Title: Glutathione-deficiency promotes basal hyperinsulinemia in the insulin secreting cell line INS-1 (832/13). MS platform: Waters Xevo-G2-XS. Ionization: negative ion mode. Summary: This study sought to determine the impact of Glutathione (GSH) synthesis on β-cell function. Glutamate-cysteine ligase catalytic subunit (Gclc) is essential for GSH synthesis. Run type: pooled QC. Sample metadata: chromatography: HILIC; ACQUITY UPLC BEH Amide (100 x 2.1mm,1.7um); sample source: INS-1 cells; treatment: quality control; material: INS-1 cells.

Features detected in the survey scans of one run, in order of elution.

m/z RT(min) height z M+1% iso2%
395.387 0.56 1.6e4 - - -
453.216 0.56 1.4e4 1 44 -
809.516 0.56 1.1e4 - - -
791.484 0.56 1.1e4 - - -
397.108 0.56 1.1e4 - - -
309.171 0.56 8.8e3 - - -
133.996 0.56 8.8e3 - - -
139.038 0.56 8.0e3 - - -
401.230 0.56 7.9e3 - - -
155.065 0.56 7.4e3 - - -
855.644 0.56 6.7e3 - - -
151.111 0.56 9.6e4 - - -
165.040 0.56 4.8e4 - - -
457.248 0.56 4.6e4 - - -
269.128 0.56 4.1e4 1 17 -
435.240 0.56 3.8e4 - - -
653.298 0.56 2.7e4 - - -
196.024 0.56 2.3e4 - - -
235.074 0.56 1.7e4 - - -
439.238 0.56 1.6e4 1 36 -
479.444 0.56 1.6e4 - - -
777.467 0.56 1.5e4 - - -
373.045 0.56 1.2e4 - - -
467.445 0.56 9.6e3 - - -
471.227 0.56 9.4e3 - - -
477.286 0.56 7.8e3 - - -
795.495 0.56 7.2e3 - - -
661.553 0.57 8.8e4 1 35 -
467.211 0.57 3.7e4 1 30 -
495.242 0.57 2.3e4 1 36 -
213.184 0.57 1.8e4 - - -
353.342 0.57 1.5e4 - - -
193.086 0.57 1.4e4 - - -
317.247 0.57 1.3e4 - - -
565.312 0.57 1.1e4 - - -
783.489 0.57 1.0e4 - - -
1048.701 0.57 9.1e3 - - -
153.017 0.57 9.0e3 - - -
1050.709 0.57 9.0e3 - - -
537.483 0.57 9.0e3 - - -
541.327 0.57 7.4e3 - - -
194.939 0.57 6.4e3 - - -
313.148 0.57 6.7e4 1 17 -
339.327 0.57 5.3e4 1 27 -
138.019 0.57 5.2e4 - - -
144.044 0.57 4.0e4 - - -
489.277 0.57 2.9e4 - - -
1024.704 0.57 2.4e4 1 57 -
639.304 0.57 1.8e4 - - -
105.016 0.57 1.7e4 - - -
437.400 0.57 1.7e4 - - -
1022.687 0.57 1.5e4 1 59 -
136.015 0.57 1.4e4 - - -
681.527 0.57 1.0e4 - - -
202.054 0.57 9.8e3 - - -
254.905 0.57 7.4e3 - - -
695.549 0.57 7.2e3 - - -
1027.726 0.57 6.8e3 - - -
429.079 0.58 5.2e4 - - -
469.307 0.58 3.8e4 - - -
493.228 0.58 3.3e4 - - -
119.974 0.58 2.6e4 - - -
135.043 0.58 2.6e4 - - -
154.946 0.58 2.5e4 - - -
998.690 0.58 2.1e4 - - -
423.264 0.58 1.6e4 - - -
685.358 0.58 1.4e4 - - -
76.969 0.58 1.1e4 - - -
501.132 0.58 9.7e3 - - -
196.994 0.58 8.5e3 - - -
515.311 0.58 7.5e3 - - -
1000.706 0.58 7.4e3 - - -
143.049 0.58 7.4e3 - - -
507.439 0.58 6.9e3 - - -
119.015 0.58 6.7e3 - - -
625.461 0.58 6.4e3 - - -
110.973 0.58 9.4e4 - - -
470.327 0.58 4.7e4 - - -
279.160 0.58 3.8e4 - - -
185.154 0.58 3.4e4 - - -
499.306 0.58 2.9e4 1 30 -
153.979 0.58 2.2e4 - - -
1066.715 0.58 2.1e4 1 58 51
273.130 0.58 1.6e4 - - -
1064.695 0.58 1.6e4 1 69 -
395.351 0.58 1.3e4 - - -
232.922 0.58 9.9e3 - - -
481.424 0.58 8.6e3 - - -
638.455 0.58 8.2e3 - - -
623.304 0.58 7.5e3 - - -
611.320 0.58 7.0e3 - - -
249.151 0.59 8.6e4 - - -
434.236 0.59 7.1e4 - - -
1042.710 0.59 3.5e4 1 57 25
464.280 0.59 3.1e4 - - -
440.280 0.59 3.1e4 - - -
1040.697 0.59 2.8e4 1 61 -
466.300 0.59 2.8e4 - - -
687.337 0.59 2.8e4 1 37 -
468.313 0.59 2.5e4 - - -
271.225 0.59 2.3e4 - - -
1038.680 0.59 2.1e4 - - -
1014.676 0.59 1.4e4 - - -
531.304 0.59 9.8e3 - - -
673.319 0.59 8.8e3 - - -
95.950 0.59 8.4e3 - - -
183.137 0.59 7.9e3 - - -
393.372 0.59 7.0e3 - - -
410.234 0.60 8.6e4 - - -
371.058 0.60 5.0e4 1 19 -
188.038 0.60 4.9e4 1 10 -
332.170 0.60 4.5e4 2 24 -
366.148 0.60 2.5e4 1 33 -
337.168 0.60 2.3e4 - - -
412.248 0.60 2.2e4 - - -
541.318 0.60 1.9e4 - - -
436.248 0.60 1.7e4 - - -
414.264 0.60 1.6e4 - - -
146.964 0.60 1.6e4 - - -
404.283 0.60 1.4e4 - - -
333.171 0.60 1.1e4 - - -
529.291 0.60 1.0e4 - - -
255.032 0.60 8.8e3 - - -
679.367 0.60 7.1e3 - - -
405.287 0.60 6.5e3 - - -
665.354 0.60 4.2e4 1 39 18
218.097 0.60 2.9e4 - - -
367.356 0.60 2.6e4 - - -
651.340 0.60 1.6e4 1 41 -
645.325 0.60 1.6e4 - - -
427.261 0.60 1.3e4 - - -
402.267 0.60 1.1e4 - - -
357.279 0.61 8.7e4 1 22 -
337.309 0.61 7.5e4 1 22 -
333.278 0.61 5.5e4 1 23 -
950.483 0.61 4.9e4 1 47 -
904.495 0.61 3.9e4 1 48 -
359.294 0.61 2.9e4 - - -
952.496 0.61 2.5e4 1 46 -
926.479 0.61 2.5e4 1 57 -
928.496 0.61 1.9e4 1 54 -
335.293 0.61 1.8e4 - - -
902.483 0.61 1.1e4 1 55 -
637.317 0.61 8.3e3 - - -
880.496 0.61 8.2e3 1 67 -
223.133 0.61 7.7e3 - - -
841.794 0.61 8.7e4 - - -
843.811 0.61 5.0e4 - - -
867.815 0.61 4.4e4 - - -
872.552 0.61 4.0e4 1 52 -
866.043 0.61 3.9e4 - - -
386.236 0.61 3.4e4 - - -
821.822 0.61 2.0e4 - - -
855.517 0.61 1.6e4 1 59 -
319.265 0.61 1.0e4 - - -
893.536 0.61 1.0e4 1 63 -
235.136 0.61 9.2e3 - - -
621.577 0.61 7.6e3 - - -
469.215 0.61 6.1e3 - - -
357.150 0.62 1.0e5 1 25 -
307.264 0.62 8.9e4 1 17 -
299.201 0.62 4.3e4 1 19 -
609.482 0.62 3.4e4 1 49 -
467.263 0.62 3.3e4 - - -
295.262 0.62 2.9e4 - - -
539.249 0.62 2.4e4 - - -
439.378 0.62 1.3e4 - - -
830.509 0.62 1.3e4 - - -
468.216 0.62 1.1e4 - - -
860.554 0.62 1.0e4 1 62 -
451.378 0.62 9.8e3 - - -
291.233 0.62 8.2e3 - - -
442.236 0.62 7.8e3 - - -
637.512 0.62 7.4e3 - - -
407.349 0.62 6.6e3 - - -
894.551 0.62 6.4e3 - - -
589.515 0.62 9.5e4 1 35 7
587.499 0.62 7.4e4 1 36 -
301.217 0.62 6.0e4 1 21 -
633.483 0.62 4.8e4 1 40 30
393.227 0.62 4.6e4 - - -
470.207 0.62 3.6e4 1 40 -
533.200 0.62 2.2e4 - - -
631.468 0.62 2.1e4 1 39 -
607.468 0.62 2.1e4 1 33 -
349.237 0.62 1.6e4 - - -
412.208 0.62 1.6e4 - - -
653.455 0.62 1.6e4 - - -
397.333 0.62 1.5e4 - - -
366.225 0.62 1.3e4 - - -
629.459 0.62 1.2e4 - - -
423.344 0.62 1.1e4 - - -
437.361 0.62 1.0e4 - - -
1169.739 0.62 9.8e3 1 61 -
653.315 0.62 9.7e3 - - -
353.305 0.62 9.5e3 - - -
1172.761 0.62 8.5e3 1 89 52
373.045 0.62 8.3e3 - - -
477.340 0.62 7.0e3 - - -
375.242 0.62 6.1e3 - - -
